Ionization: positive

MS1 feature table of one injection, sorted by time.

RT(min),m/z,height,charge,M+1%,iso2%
4.06,608.384,2.4e4,-,-,-
4.06,761.218,2.3e4,2,120,-
4.06,608.586,1.7e4,-,-,-
4.06,612.389,1.7e4,-,-,-
4.06,608.182,1.5e4,-,-,-
4.06,761.969,1.4e4,-,-,-
4.06,609.374,1.2e4,-,-,-
4.06,613.381,1.1e4,-,-,-
4.06,762.705,1.1e4,-,-,-
4.06,609.577,1.0e4,1,49,-
4.06,608.783,1.0e4,-,-,-
4.06,609.171,8.1e3,-,-,-
4.06,625.177,7.9e3,-,-,-
4.06,762.456,7.8e3,2,94,-
4.06,755.968,7.1e3,-,-,-
4.06,589.363,7.1e3,-,-,-
4.06,598.366,6.7e3,-,-,-
4.06,513.486,6.6e3,3,99,-
4.06,589.560,6.1e3,-,-,-
4.06,625.376,5.8e3,-,-,-
4.06,756.220,5.8e3,-,-,-
4.06,512.830,5.8e3,-,-,-
4.06,592.765,5.4e3,-,-,-
4.06,511.645,4.3e3,-,-,-
4.06,719.693,4.3e3,-,-,-
4.06,765.702,4.2e3,-,-,-
4.06,503.309,4.2e3,-,-,-
4.06,772.472,3.3e4,2,50,-
4.06,772.223,2.5e4,2,126,-
4.06,621.194,2.1e4,-,-,-
4.06,617.390,2.1e4,-,-,-
4.06,622.186,1.3e4,-,-,-
4.06,616.984,1.3e4,1,55,-
4.06,617.589,1.1e4,-,-,-
4.06,513.653,9.7e3,-,-,-
4.06,633.982,9.1e3,-,-,-
4.06,618.379,9.0e3,-,-,-
4.06,520.336,8.9e3,-,-,-
4.06,598.167,7.7e3,-,-,-
4.06,624.979,7.2e3,-,-,-
4.06,767.230,7.0e3,-,-,-
4.06,634.181,6.5e3,-,-,-
4.06,589.161,6.0e3,-,-,-
4.06,517.987,5.8e3,3,104,-
4.06,625.575,5.7e3,-,-,-
4.06,512.997,5.2e3,-,-,-
4.06,510.813,5.0e3,-,-,-
4.06,730.702,4.7e3,-,-,-
4.07,621.986,3.0e4,-,-,-
4.07,622.581,2.9e4,-,-,-
4.07,617.188,2.4e4,-,-,-
4.07,520.991,1.4e4,1,53,-
4.07,625.791,1.3e4,-,-,-
4.07,529.157,1.2e4,-,-,-
4.07,773.715,1.2e4,-,-,-
4.07,520.823,1.2e4,3,107,-
4.07,618.181,1.0e4,-,-,-
4.07,520.168,9.7e3,3,57,-
4.07,627.184,9.7e3,-,-,-
4.07,773.968,9.0e3,-,-,-
4.07,527.338,8.9e3,2,80,-
4.07,606.971,8.7e3,-,-,-
4.07,521.654,8.4e3,3,90,-
4.07,521.820,8.4e3,-,-,-
4.07,766.976,7.9e3,-,-,-
4.07,524.835,7.4e3,-,-,-
4.07,627.386,7.2e3,-,-,-
4.07,607.170,7.2e3,-,-,-
4.07,777.984,7.1e3,-,-,-
4.07,634.373,6.3e3,-,-,-
4.07,596.971,6.1e3,-,-,-
4.07,605.975,6.0e3,-,-,-
4.07,517.329,5.9e3,3,74,-
4.07,787.720,5.7e3,-,-,-
4.07,741.709,5.4e3,-,-,-
4.07,778.234,5.3e3,-,-,-
4.07,517.163,4.6e3,2,94,-
4.07,596.770,4.4e3,-,-,-
4.07,765.457,4.1e3,-,-,-
4.07,783.481,3.4e4,-,-,-
4.07,630.793,3.2e4,1,37,-
4.07,783.233,2.4e4,2,120,-
4.07,629.999,2.4e4,-,-,-
4.07,625.993,2.3e4,-,-,-
4.07,626.197,2.1e4,-,-,-
4.07,528.330,2.1e4,3,49,-
4.07,528.163,1.7e4,3,106,-
4.07,527.507,1.6e4,2,37,-
4.07,783.980,1.6e4,2,65,-
4.07,527.672,1.5e4,-,-,-
4.07,635.788,1.3e4,-,-,-
4.07,634.594,1.3e4,-,-,-
4.07,626.986,1.3e4,-,-,-
4.07,626.395,1.2e4,-,-,-
4.07,630.989,1.1e4,-,-,-
4.07,784.718,1.0e4,2,56,-
4.07,525.492,1.0e4,-,-,-
4.07,524.668,9.7e3,-,-,-
4.07,528.991,9.2e3,-,-,-
4.07,518.154,9.1e3,-,-,-
4.07,626.785,8.7e3,-,-,-
4.07,525.326,7.8e3,3,124,-
4.07,615.978,7.6e3,-,-,-
4.07,619.180,7.1e3,-,-,-
4.07,606.769,6.8e3,-,-,-
4.07,597.965,6.7e3,-,-,-
4.07,632.368,6.6e3,-,-,-
4.07,765.208,4.6e3,-,-,-
4.07,538.663,4.5e3,-,-,-
4.08,792.995,3.6e4,2,140,-
4.08,535.669,3.6e4,-,-,-
4.08,781.987,3.5e4,2,154,-
4.08,794.487,3.4e4,2,48,-
4.08,639.597,3.4e4,1,32,-
4.08,640.193,3.3e4,-,-,-
4.08,634.798,2.8e4,-,-,-
4.08,640.390,2.6e4,-,-,-
4.08,794.237,2.3e4,2,129,-
4.08,638.805,2.3e4,-,-,-
4.08,534.844,2.2e4,3,64,-
4.08,635.002,2.2e4,-,-,-
4.08,535.500,1.9e4,3,127,-
4.08,534.677,1.4e4,3,156,-
4.08,635.202,1.4e4,-,-,-
4.08,536.002,1.3e4,-,-,-
4.08,639.797,1.2e4,-,-,-
4.08,532.173,1.2e4,-,-,-
4.08,532.830,1.1e4,3,72,-
4.08,536.329,1.1e4,3,145,-
4.08,635.991,1.1e4,1,65,-
4.08,615.777,9.9e3,-,-,-
4.08,633.785,8.8e3,-,-,-
4.08,651.591,8.8e3,-,-,-
4.08,788.991,7.4e3,-,-,-
4.08,614.781,7.1e3,-,-,-
4.08,628.187,7.1e3,-,-,-
4.08,624.783,6.8e3,-,-,-
4.08,798.725,6.8e3,-,-,-
4.08,536.833,6.6e3,-,-,-
4.08,532.339,5.8e3,-,-,-
4.08,529.988,5.2e3,-,-,-
4.08,632.568,4.6e3,-,-,-
4.08,208.942,4.3e3,-,-,-
4.08,787.471,4.1e3,-,-,-
4.08,804.003,3.6e4,2,142,-
4.08,805.493,3.5e4,2,50,-
4.08,542.841,2.7e4,3,127,-
4.08,643.603,2.6e4,-,-,-
4.08,647.611,2.2e4,-,-,-
4.08,643.803,2.0e4,-,-,-
4.08,542.016,1.9e4,3,147,-
4.08,543.340,1.6e4,-,-,-
4.08,536.496,1.5e4,-,-,-
4.08,539.342,1.5e4,3,71,-
4.08,532.004,1.4e4,-,-,-
4.08,644.593,1.3e4,1,59,-
4.08,540.334,1.1e4,-,-,-
4.08,806.731,1.1e4,-,-,-
4.08,532.662,1.1e4,3,93,-
4.08,539.172,1.1e4,3,130,-
4.08,644.796,9.0e3,-,-,-
4.08,633.587,8.2e3,-,-,-
4.08,615.578,8.1e3,-,-,-
4.08,795.477,7.8e3,2,117,-
4.08,660.399,7.2e3,-,-,-
4.08,533.657,6.7e3,-,-,-
4.08,553.337,5.6e3,-,-,-
4.09,648.400,3.5e4,1,38,-
4.09,542.181,3.1e4,3,60,-
4.09,648.997,2.9e4,-,-,-
4.09,805.245,2.7e4,2,116,-
4.09,652.407,2.6e4,-,-,-
4.09,648.796,2.4e4,-,-,-
4.09,656.416,2.3e4,-,-,-
4.09,652.610,2.2e4,-,-,-
4.09,546.680,2.2e4,3,52,-
4.09,543.835,1.9e4,3,66,-
4.09,543.666,1.8e4,3,111,-
4.09,540.168,1.7e4,-,-,-
4.09,657.407,1.6e4,-,-,-
4.09,652.207,1.4e4,-,-,-
4.09,653.400,1.2e4,-,-,-
4.09,648.601,1.1e4,-,-,-
4.09,624.581,9.7e3,-,-,-
4.09,806.478,9.7e3,2,91,-
4.09,636.792,9.0e3,-,-,-
4.09,653.600,8.8e3,-,-,-
4.09,544.661,8.7e3,-,-,-
4.09,623.590,8.6e3,-,-,-
4.09,624.380,8.5e3,-,-,-
4.09,651.395,8.3e3,-,-,-
4.09,541.000,7.7e3,-,-,-
4.09,810.998,7.5e3,2,102,-
4.09,660.200,6.8e3,-,-,-
4.09,660.591,6.3e3,-,-,-
4.09,540.502,6.2e3,-,-,-
4.09,547.840,5.8e3,3,125,-
4.09,815.006,3.6e4,2,147,-
4.09,657.208,3.1e4,-,-,-
4.09,551.172,2.7e4,2,34,-
4.09,816.251,2.6e4,2,132,-
4.09,549.351,2.5e4,3,150,-
4.09,658.003,2.4e4,-,-,-
4.09,657.602,2.1e4,-,-,-
4.09,547.506,2.0e4,-,-,-
4.09,554.844,1.9e4,3,65,-
4.09,551.007,1.9e4,3,94,-
4.09,546.846,1.8e4,-,-,-
4.09,547.336,1.6e4,3,112,-
4.09,817.734,1.3e4,-,-,-
4.09,652.813,1.3e4,-,-,-
4.09,551.506,1.2e4,2,68,-
4.09,661.616,1.2e4,-,-,-
4.09,817.987,1.1e4,-,-,-
4.09,633.387,1.1e4,-,-,-
4.09,552.168,9.5e3,-,-,-
4.09,662.406,8.8e3,-,-,-
4.09,631.995,8.7e3,-,-,-
4.09,651.196,8.7e3,-,-,-
4.09,633.189,8.4e3,-,-,-
4.09,642.392,7.6e3,-,-,-
4.09,553.664,7.1e3,-,-,-
4.09,820.489,7.0e3,-,-,-
4.09,642.593,6.9e3,-,-,-
4.09,538.162,6.3e3,-,-,-
4.09,820.737,5.5e3,-,-,-
4.10,557.513,3.6e4,3,125,-
4.10,827.506,3.6e4,2,53,-
4.10,826.014,3.6e4,2,151,-
4.10,556.690,3.5e4,3,128,-
4.10,550.173,3.4e4,3,119,-
4.10,666.013,3.2e4,1,36,-
4.10,558.014,2.8e4,3,73,-
4.10,561.354,2.4e4,3,73,-
4.10,665.221,2.2e4,-,-,-
4.10,554.018,2.2e4,3,55,-
4.10,661.416,2.0e4,-,-,-
4.10,670.219,2.0e4,-,-,-
4.10,661.214,1.9e4,-,-,-
4.10,666.213,1.5e4,-,-,-
4.10,661.013,1.1e4,-,-,-
4.10,642.192,1.1e4,-,-,-
4.10,828.751,1.1e4,-,-,-
4.10,828.992,1.0e4,-,-,-
4.10,560.675,1.0e4,-,-,-
4.10,553.170,1.0e4,-,-,-
4.10,662.207,9.3e3,-,-,-
4.10,559.337,8.1e3,-,-,-
4.10,545.670,7.9e3,2,66,-
4.10,568.011,7.2e3,-,-,-
4.10,831.493,6.9e3,-,-,-
4.10,640.796,6.5e3,-,-,-
4.10,674.818,3.4e4,1,31,-
4.10,564.028,3.3e4,3,137,-
4.10,837.022,3.3e4,2,150,-
4.10,565.682,3.0e4,3,82,-
4.10,565.849,2.7e4,3,66,-
4.10,675.414,2.6e4,-,-,-
4.10,674.026,2.5e4,-,-,-
4.10,675.610,2.4e4,-,-,-
4.10,838.265,2.2e4,2,139,-
4.10,670.019,2.2e4,-,-,-
4.10,554.186,2.0e4,-,-,-
4.10,561.189,1.8e4,3,124,-
4.10,554.675,1.8e4,3,104,-
4.10,683.824,1.5e4,-,-,-
4.10,675.018,1.4e4,-,-,-
4.10,566.681,1.4e4,-,-,-
4.10,562.013,1.4e4,3,93,-
4.10,670.419,1.3e4,-,-,-
4.10,555.674,1.2e4,-,-,-
4.10,669.815,1.1e4,-,-,-
4.10,641.000,1.0e4,-,-,-
4.10,679.420,1.0e4,-,-,-
4.10,553.850,9.7e3,-,-,-
4.10,671.009,9.2e3,-,-,-
4.10,676.398,9.1e3,-,-,-
4.10,650.998,9.1e3,-,-,-
4.10,671.208,8.9e3,-,-,-
4.10,562.514,8.6e3,2,92,-
4.10,575.350,8.6e3,3,114,-
4.10,554.525,6.7e3,-,-,-
4.11,571.365,3.6e4,2,99,-
4.11,573.185,3.5e4,1,32,33
4.11,849.519,3.4e4,2,56,-
4.11,848.028,3.1e4,1,55,62
4.11,568.693,2.8e4,3,54,-
4.11,682.832,2.3e4,-,-,-
4.11,849.270,2.2e4,2,153,-
4.11,562.178,2.1e4,2,39,-
4.11,678.825,2.0e4,-,-,-
4.11,569.517,2.0e4,-,-,-
4.11,573.519,1.6e4,-,-,-
4.11,692.630,1.5e4,-,-,-
4.11,839.752,1.2e4,-,-,-
4.11,850.761,1.2e4,-,-,-
4.11,659.802,1.1e4,-,-,-
4.11,679.816,1.0e4,-,-,-
4.11,649.802,9.7e3,-,-,-
4.11,563.179,9.2e3,-,-,-
4.11,660.004,8.8e3,-,-,-
4.11,680.015,8.2e3,-,-,-
4.11,650.796,7.7e3,-,-,-
4.11,853.507,7.2e3,-,-,-
4.11,842.504,6.7e3,-,-,-
4.12,860.524,3.4e4,2,58,-
4.12,859.035,3.0e4,2,165,-
4.12,692.428,2.8e4,1,42,-
4.12,691.638,2.4e4,-,-,-
4.12,572.035,2.1e4,-,-,-
4.12,568.859,1.9e4,3,56,-
4.12,576.688,1.8e4,3,99,-
4.12,679.023,1.8e4,-,-,-
4.12,687.831,1.6e4,-,-,-
4.12,577.685,1.3e4,-,-,-
4.12,569.349,1.2e4,3,166,-
4.12,688.032,1.1e4,-,-,-
4.12,575.861,1.1e4,2,108,-
4.12,574.013,1.0e4,-,-,-
4.12,560.179,1.0e4,-,-,-
4.12,850.511,1.0e4,2,97,-
4.12,567.683,9.6e3,2,105,-
4.12,861.515,9.0e3,-,-,-
4.12,589.858,9.0e3,3,144,-
4.12,658.610,8.9e3,-,-,-
4.12,583.841,8.6e3,-,-,-
4.12,570.352,8.1e3,3,106,-
4.12,668.809,8.1e3,-,-,-
4.12,686.416,8.0e3,-,-,-
4.12,582.523,7.6e3,3,114,-
4.12,668.609,7.6e3,-,-,-
4.12,658.807,7.2e3,-,-,-
4.12,658.407,6.6e3,-,-,-
4.12,691.829,3.5e4,1,51,-
4.12,871.531,3.5e4,2,53,-
4.12,700.634,3.3e4,1,47,-
4.12,699.641,3.3e4,-,-,-
4.12,587.694,3.2e4,3,88,-
4.12,584.195,2.8e4,1,40,-
4.12,701.234,2.6e4,-,-,-
4.12,580.357,2.4e4,3,140,-
4.12,871.283,2.2e4,2,131,-
4.12,693.222,2.1e4,-,-,-
4.12,700.442,1.8e4,-,-,-
4.12,576.856,1.8e4,3,79,-
4.12,702.029,1.7e4,-,-,-
4.12,696.434,1.6e4,-,-,-
4.12,687.631,1.6e4,-,-,-
4.12,701.432,1.5e4,-,-,-
4.12,584.026,1.2e4,3,139,-
4.12,696.836,1.0e4,-,-,-
4.12,667.413,9.8e3,-,-,-
4.12,597.364,9.7e3,2,106,-
4.12,702.227,9.7e3,-,-,-
4.12,597.528,9.6e3,-,-,-
4.12,677.411,7.7e3,-,-,-
4.12,864.514,6.6e3,-,-,-
4.13,709.048,3.6e4,-,-,-
4.13,590.704,3.3e4,3,54,-
4.13,882.540,2.9e4,2,56,-
4.13,870.042,2.5e4,1,65,73
4.13,710.040,2.4e4,-,-,-
4.13,583.367,2.4e4,3,75,-
4.13,881.048,2.2e4,1,65,72
4.13,701.828,2.2e4,-,-,-
4.13,583.197,1.9e4,3,130,-
4.13,709.247,1.8e4,-,-,-
4.13,588.688,1.5e4,-,-,-
4.13,696.634,1.4e4,-,-,-
4.13,705.240,1.3e4,-,-,-
4.13,705.440,1.2e4,-,-,-
4.13,591.201,1.2e4,3,167,-
4.13,710.237,1.1e4,-,-,-
4.13,883.779,9.9e3,-,-,-
4.13,705.642,9.4e3,-,-,-
4.13,584.530,8.6e3,-,-,-
4.13,884.027,8.2e3,-,-,-
4.13,677.611,7.3e3,-,-,-
4.13,667.614,7.1e3,-,-,-
4.13,593.376,3.5e4,-,-,-
4.13,718.645,3.4e4,1,43,-
4.13,717.854,3.2e4,-,-,-
4.13,709.440,3.2e4,1,45,-
4.13,708.444,3.0e4,-,-,-
4.13,598.208,2.6e4,-,-,-
4.13,594.051,2.6e4,-,-,-
4.13,718.244,2.6e4,1,52,-
4.13,590.872,2.3e4,-,-,-
4.13,598.048,2.3e4,-,-,-
4.13,718.845,2.3e4,1,41,-
4.13,892.055,2.2e4,1,70,69
4.13,718.056,2.0e4,-,-,-
4.13,893.299,1.7e4,2,148,-
4.13,598.868,1.6e4,3,80,-
4.13,719.042,1.4e4,-,-,-
4.13,604.701,1.3e4,-,-,-
4.13,596.027,1.2e4,-,-,-
4.13,711.034,1.0e4,-,-,-
4.13,589.698,1.0e4,3,118,-
4.13,714.439,9.9e3,-,-,-
